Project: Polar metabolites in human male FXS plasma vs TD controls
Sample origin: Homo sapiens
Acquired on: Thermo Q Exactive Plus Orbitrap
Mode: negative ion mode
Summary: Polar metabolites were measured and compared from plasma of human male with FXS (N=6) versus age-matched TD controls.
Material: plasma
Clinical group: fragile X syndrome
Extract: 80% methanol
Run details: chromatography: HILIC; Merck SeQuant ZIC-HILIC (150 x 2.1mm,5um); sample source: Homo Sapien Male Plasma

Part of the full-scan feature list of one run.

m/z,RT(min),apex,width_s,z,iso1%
148.051,8.89,1.2e6,6,-,-
121.051,8.89,1.2e6,6,-,-
134.035,8.89,1.0e6,6,-,-
92.024,8.89,1.0e6,6,-,-
157.051,8.89,9.7e5,6,-,-
82.028,8.89,9.2e5,9,-,-
130.040,8.89,9.1e5,6,-,-
133.051,8.89,8.9e5,6,-,-
163.061,8.89,8.5e5,6,-,-
105.045,8.89,8.4e5,6,-,-
348.001,8.94,1.2e6,13,-,-
347.003,8.96,9.8e5,11,-,-
96.976,8.96,9.6e5,41,-,-
107.035,8.99,4.6e6,6,-,-
122.035,8.99,9.9e5,6,-,-
134.035,8.99,9.4e5,6,-,-
157.051,8.99,8.5e5,6,-,-
343.995,9.01,1.3e7,19,1,11
129.018,9.01,1.3e6,6,-,-
96.976,9.03,9.8e5,9,-,-
94.979,9.06,2.7e7,23,-,-
133.013,9.06,1.6e6,7,-,-
260.023,9.06,9.4e5,11,-,-
107.035,9.08,2.8e6,6,-,-
117.018,9.08,1.3e6,33,-,-
134.046,9.10,4.7e6,19,-,-
129.018,9.10,3.8e6,7,-,-
161.045,9.10,3.1e6,33,-,-
76.969,9.13,7.8e6,16,-,-
89.023,9.13,2.2e6,120,1,4
160.024,9.13,1.0e6,4,-,-
296.038,9.13,1.1e6,19,-,-
87.007,9.15,4.4e6,9,-,-
128.034,9.15,1.3e6,9,-,-
147.029,9.22,7.5e6,22,1,6
87.007,9.22,4.8e6,16,-,-
160.024,9.22,3.2e6,9,1,5
111.008,9.22,1.4e6,20,1,6
191.019,9.25,5.6e6,22,1,7
209.030,9.25,1.3e6,19,1,8
99.007,9.25,9.7e5,23,-,-
85.028,9.25,9.3e5,23,1,5
145.013,9.30,6.5e6,9,1,5
101.023,9.30,5.0e6,13,1,5
239.016,9.30,2.3e6,13,-,-
172.957,9.32,6.5e6,7,-,-
94.979,9.34,2.9e7,10,-,-
132.056,9.34,1.5e6,10,1,8
95.979,9.42,1.6e6,27,-,-
134.046,9.44,4.7e6,22,-,-
106.040,9.46,6.6e6,12,-,-
107.035,9.46,4.6e6,25,1,5
145.051,9.46,1.8e6,10,-,-
131.034,9.46,1.2e6,12,-,-
125.023,9.46,1.1e6,95,-,-
118.040,9.46,8.7e5,26,-,-
157.051,9.46,8.6e5,10,-,-
94.979,9.49,3.0e7,10,1,0
76.969,9.49,7.8e6,22,-,-
193.035,9.51,9.7e5,17,-,-
128.034,9.54,1.2e6,6,-,-
96.976,9.54,1.1e6,89,-,-
172.957,9.56,1.5e7,16,-,-
232.924,9.56,3.3e6,40,-,-
133.013,9.63,1.2e7,12,1,4
115.002,9.63,1.6e6,13,1,5
154.946,9.66,6.2e6,84,-,-
179.055,9.66,3.0e6,13,1,7
132.056,9.66,1.8e6,14,1,8
173.957,9.66,1.7e6,84,-,-
109.039,9.66,1.5e6,27,-,-
131.034,9.66,9.9e5,59,-,-
121.051,9.66,9.6e5,25,-,-
83.024,9.66,8.9e5,19,-,-
91.029,9.66,8.7e5,26,-,-
94.979,9.68,3.0e7,12,-,-
174.954,9.68,1.1e6,84,-,-
292.892,9.69,1.6e6,82,-,-
172.957,9.75,1.5e7,7,-,-
161.045,9.75,3.1e6,87,-,-
310.902,9.75,1.1e6,81,-,-
261.073,9.75,9.1e5,25,1,9
94.979,9.85,2.8e7,9,-,-
128.034,9.85,1.2e6,4,-,-
135.029,9.92,7.7e6,13,1,5
207.014,9.92,9.2e5,13,1,8
128.034,9.95,1.2e6,6,-,-
96.968,9.95,8.5e5,17,-,-
315.042,9.95,1.9e7,14,1,11
94.979,9.97,2.6e7,12,1,0
406.903,9.97,1.7e6,31,-,-
311.169,9.97,8.3e5,53,1,19
76.969,9.99,7.2e6,12,-,-
427.966,10.02,2.3e6,17,1,11
83.024,10.07,9.5e5,16,-,-
172.957,10.09,1.2e7,12,-,-
128.034,10.09,1.2e6,13,-,-
76.969,10.11,7.0e6,14,-,-
134.046,10.11,4.5e6,45,-,-
94.979,10.19,2.6e7,12,-,-
133.013,10.23,1.1e6,6,-,-
128.034,10.26,1.1e6,9,-,-
208.934,10.28,1.9e6,81,-,-
149.008,10.33,3.2e6,13,1,5
199.969,10.38,4.3e6,13,1,3
132.056,10.38,1.4e6,6,-,-
76.969,10.40,6.5e6,23,-,-
95.979,10.43,1.4e6,12,-,-
128.034,10.43,1.2e6,17,-,-
94.979,10.45,2.3e7,6,-,-
134.046,10.50,4.4e6,17,-,-
172.957,10.52,1.4e7,26,1,0
133.013,10.59,9.5e5,10,-,-
133.013,10.67,9.2e5,7,-,-
76.969,10.69,6.2e6,10,-,-
94.979,10.72,2.4e7,6,-,-
96.959,10.72,2.5e6,4,-,-
88.987,10.72,1.9e6,10,-,-
109.039,10.74,1.7e6,12,-,-
132.056,10.74,1.7e6,10,-,-
96.959,10.79,6.5e7,4,-,-
291.084,10.79,9.8e5,13,-,-
270.925,10.79,9.6e5,12,-,-
133.013,10.81,1.1e6,6,1,6
252.915,10.84,4.5e6,10,-,-
161.045,10.84,2.8e6,10,-,-
96.959,10.86,7.8e7,9,1,0
194.927,10.86,7.4e6,9,-,-
254.982,10.86,8.7e5,13,1,6
216.909,10.88,9.9e5,12,-,-
133.013,10.88,9.5e5,6,-,-
85.028,10.91,1.3e6,7,-,-
94.979,10.93,2.3e7,14,-,-
107.035,10.93,3.7e6,35,1,4
132.056,10.93,1.6e6,4,-,-
109.039,10.93,1.5e6,12,1,7
145.051,10.93,1.5e6,14,1,7
372.971,10.96,8.5e5,6,1,16
191.019,10.98,5.1e7,16,1,7
111.008,10.98,7.2e6,13,-,-
129.018,10.98,3.5e6,13,1,6
87.007,10.98,9.0e5,4,-,-
173.008,11.00,4.7e6,13,1,8
85.028,11.00,1.7e6,7,1,6
76.969,11.03,6.7e6,12,-,-
133.013,11.03,1.1e6,16,-,-
95.979,11.12,1.5e6,7,-,-
128.034,11.12,1.1e6,13,-,-
76.969,11.17,6.2e6,6,-,-
94.979,11.24,2.5e7,12,-,-
95.979,11.24,1.4e6,6,-,-
128.034,11.24,9.9e5,6,-,-
76.969,11.34,6.7e6,10,-,-
132.056,11.34,1.6e6,9,-,-
128.034,11.34,1.0e6,7,-,-
131.034,11.37,8.3e5,23,-,-
94.979,11.44,2.5e7,12,-,-
131.081,11.49,2.0e6,20,1,6
154.946,11.53,5.9e6,35,-,-
173.957,11.53,1.6e6,33,-,-
76.969,11.58,6.5e6,7,-,-
94.979,11.61,2.6e7,14,-,-
76.969,11.73,6.5e6,10,-,-
106.040,11.75,6.7e6,61,-,-
131.035,11.75,1.1e6,13,-,-
94.979,11.85,2.5e7,6,-,-
94.979,11.97,2.5e7,13,-,-
131.034,11.99,9.4e5,9,-,-
172.957,12.07,1.6e7,67,-,-
173.957,12.07,1.6e6,25,-,-
94.979,12.33,2.6e7,12,-,-
208.934,12.40,1.3e6,56,-,-
343.995,12.40,9.1e5,3,1,13
76.969,12.43,7.1e6,17,-,-
94.979,12.45,2.8e7,12,-,-
172.957,12.45,1.7e7,19,-,-
154.946,12.45,6.9e6,58,-,-
173.957,12.45,1.8e6,19,-,-
96.976,12.45,1.0e6,221,-,-
319.064,12.52,9.5e5,17,-,-
145.097,12.55,6.1e6,20,1,7
173.957,12.55,1.8e6,39,-,-
131.035,12.57,1.1e6,16,1,7
91.029,12.57,1.1e6,113,-,-
172.957,12.62,1.7e7,90,-,-
154.946,12.62,6.8e6,9,-,-
76.969,12.64,6.3e6,12,-,-
134.046,12.64,5.4e6,127,-,-
131.035,12.74,8.9e5,10,-,-
154.946,12.76,6.7e6,16,-,-
94.979,12.79,2.5e7,10,-,-
94.979,12.96,2.4e7,13,-,-
154.946,13.03,6.2e6,41,-,-
173.104,13.05,2.4e6,22,1,8
131.034,13.05,1.5e6,23,1,7
76.969,13.15,6.1e6,9,-,-
94.979,13.20,2.3e7,14,-,-
76.969,13.29,5.5e6,9,-,-
94.979,13.39,2.2e7,9,-,-
94.979,13.51,2.3e7,10,-,-
112.936,13.51,4.5e6,13,-,-
76.969,13.58,5.9e6,28,-,-
94.979,13.83,2.5e7,9,-,-
76.969,13.85,6.1e6,14,-,-
154.946,13.92,5.3e6,17,-,-
254.982,13.92,2.4e6,13,1,6
94.979,13.97,2.3e7,9,-,-
131.035,13.97,9.4e5,7,1,8
154.946,14.09,5.4e6,17,-,-
94.979,14.14,2.3e7,9,1,0
76.969,14.16,6.0e6,26,-,-
131.035,14.16,9.4e5,7,-,-
94.979,14.21,2.3e7,4,-,-
134.046,14.36,5.5e6,87,-,-
154.946,14.38,5.3e6,6,-,-
94.979,14.41,2.4e7,9,-,-
94.979,14.45,2.5e7,9,-,-
131.034,14.45,9.4e5,26,1,6
154.946,14.60,5.6e6,35,-,-
94.979,14.62,2.2e7,10,-,-
76.969,14.62,5.4e6,13,-,-
94.979,14.70,2.1e7,6,-,-
172.957,14.79,1.4e7,84,-,-
94.979,14.91,2.2e7,10,-,-
76.969,14.98,5.5e6,9,-,-
76.969,15.08,5.1e6,9,-,-
94.979,15.32,2.1e7,14,-,-
116.927,15.35,1.8e6,10,-,-
94.979,15.44,2.3e7,10,-,-
76.969,15.44,5.4e6,6,-,-
76.969,15.59,5.0e6,10,-,-
94.979,15.66,2.1e7,12,-,-
76.969,15.66,5.4e6,10,-,-
172.957,15.76,1.3e7,16,-,-
94.992,15.83,1.1e6,9,-,-
154.946,15.85,4.6e6,23,-,-
76.969,15.88,4.8e6,10,-,-
94.979,15.93,2.1e7,9,-,-
484.881,15.95,8.7e5,113,-,-
134.046,16.02,6.0e6,41,-,-
94.979,16.17,2.1e7,7,-,-
131.035,16.17,1.1e6,12,-,-
76.969,16.19,5.1e6,17,-,-
76.969,16.26,4.6e6,6,-,-
154.946,16.26,4.6e6,9,-,-
94.979,16.29,2.0e7,7,-,-
